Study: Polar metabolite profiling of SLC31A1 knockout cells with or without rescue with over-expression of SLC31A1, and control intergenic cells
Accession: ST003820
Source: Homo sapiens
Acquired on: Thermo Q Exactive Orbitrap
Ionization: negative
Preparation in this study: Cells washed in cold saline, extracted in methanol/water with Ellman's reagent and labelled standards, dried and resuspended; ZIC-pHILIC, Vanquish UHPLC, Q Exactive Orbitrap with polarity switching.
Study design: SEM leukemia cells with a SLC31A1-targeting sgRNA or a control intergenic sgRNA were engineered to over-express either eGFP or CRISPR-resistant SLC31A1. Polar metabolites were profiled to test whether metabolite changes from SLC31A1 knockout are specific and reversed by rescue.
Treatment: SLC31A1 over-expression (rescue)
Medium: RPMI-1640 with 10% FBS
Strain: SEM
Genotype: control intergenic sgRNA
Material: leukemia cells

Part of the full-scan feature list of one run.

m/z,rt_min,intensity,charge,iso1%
335.043,11.50,7.9e5,1,16
602.988,11.50,4.0e5,-,-
116.929,11.51,3.1e6,-,-
241.012,11.51,2.0e6,1,6
388.966,11.51,1.0e6,1,21
402.011,11.51,7.6e5,-,-
308.945,11.51,3.0e5,-,-
341.072,11.51,3.0e5,-,-
295.917,11.51,2.9e5,-,-
217.959,11.54,5.5e5,-,-
304.996,11.54,5.4e5,-,-
197.977,11.54,5.1e5,-,-
153.990,11.54,4.1e5,-,-
387.970,11.54,3.0e5,-,-
191.020,11.56,1.9e6,-,-
307.940,11.56,1.4e6,-,-
135.036,11.56,4.9e5,-,-
267.036,11.56,4.8e5,-,-
261.964,11.56,4.5e5,-,-
261.937,11.56,2.8e5,-,-
275.041,11.56,2.7e5,-,-
261.960,11.56,2.6e5,-,-
361.874,11.59,2.6e6,1,15
206.031,11.59,4.6e5,-,-
452.037,11.61,3.2e5,-,-
453.033,11.62,1.3e6,1,16
304.945,11.62,5.8e5,-,-
422.039,11.62,5.8e5,-,-
303.917,11.62,4.5e5,-,-
308.937,11.62,3.4e5,-,-
319.012,11.62,3.3e5,-,-
126.020,11.62,3.1e5,-,-
368.977,11.62,2.9e5,-,-
263.021,11.64,1.5e6,1,7
262.025,11.64,3.4e5,-,-
246.990,11.64,2.2e6,1,6
245.994,11.64,6.1e5,-,-
334.022,11.64,5.8e5,-,-
391.933,11.64,5.8e5,1,15
291.017,11.64,5.6e5,-,-
156.923,11.64,5.1e5,-,-
135.025,11.64,3.6e5,-,-
280.961,11.64,3.3e5,-,-
222.972,11.67,8.4e5,-,-
790.938,11.67,8.1e5,1,44
221.030,11.67,6.4e5,-,-
396.970,11.67,5.9e5,-,-
72.993,11.67,5.4e5,-,-
200.950,11.67,5.3e5,-,-
299.953,11.67,4.5e5,-,-
358.938,11.67,4.1e5,-,-
139.015,11.67,3.7e5,-,-
378.927,11.67,2.9e5,1,40
300.950,11.69,1.7e6,-,-
178.982,11.70,1.7e6,-,-
245.030,11.70,8.2e5,1,12
261.966,11.70,7.2e5,1,9
154.996,11.70,4.2e5,-,-
172.918,11.70,4.1e5,-,-
234.955,11.70,3.5e5,-,-
177.986,11.70,3.4e5,-,-
409.976,11.72,2.7e5,-,-
195.906,11.72,1.1e6,-,-
458.903,11.72,1.0e6,1,19
96.977,11.72,9.0e5,-,-
151.994,11.72,5.6e5,-,-
197.977,11.72,5.2e5,-,-
197.979,11.72,4.2e5,-,-
340.999,11.72,4.2e5,-,-
192.911,11.72,3.8e5,-,-
316.981,11.72,3.4e5,-,-
235.046,11.72,2.8e5,-,-
272.883,11.75,2.8e6,-,-
116.929,11.75,2.8e6,-,-
161.009,11.75,1.9e6,-,-
273.883,11.75,6.3e5,-,-
265.056,11.75,5.1e5,1,4
309.046,11.75,3.8e5,1,5
350.861,11.75,3.5e5,1,34
418.977,11.75,3.4e5,-,-
427.940,11.75,3.1e5,-,-
274.881,11.75,3.1e5,-,-
196.903,11.75,2.7e5,-,-
258.921,11.75,2.6e5,-,-
343.031,11.77,2.7e5,-,-
145.014,11.78,7.8e5,-,-
205.035,11.78,7.5e5,-,-
460.901,11.78,5.9e5,-,-
408.938,11.78,5.8e5,1,15
232.925,11.78,3.9e5,-,-
494.891,11.80,1.4e6,1,24
219.015,11.80,3.5e6,1,9
201.004,11.80,3.3e6,1,7
76.970,11.80,2.5e6,-,-
329.964,11.80,1.7e6,-,-
312.008,11.80,1.5e6,-,-
390.982,11.80,1.3e6,-,-
190.982,11.80,6.2e5,-,-
85.030,11.80,5.7e5,-,-
168.981,11.80,5.5e5,-,-
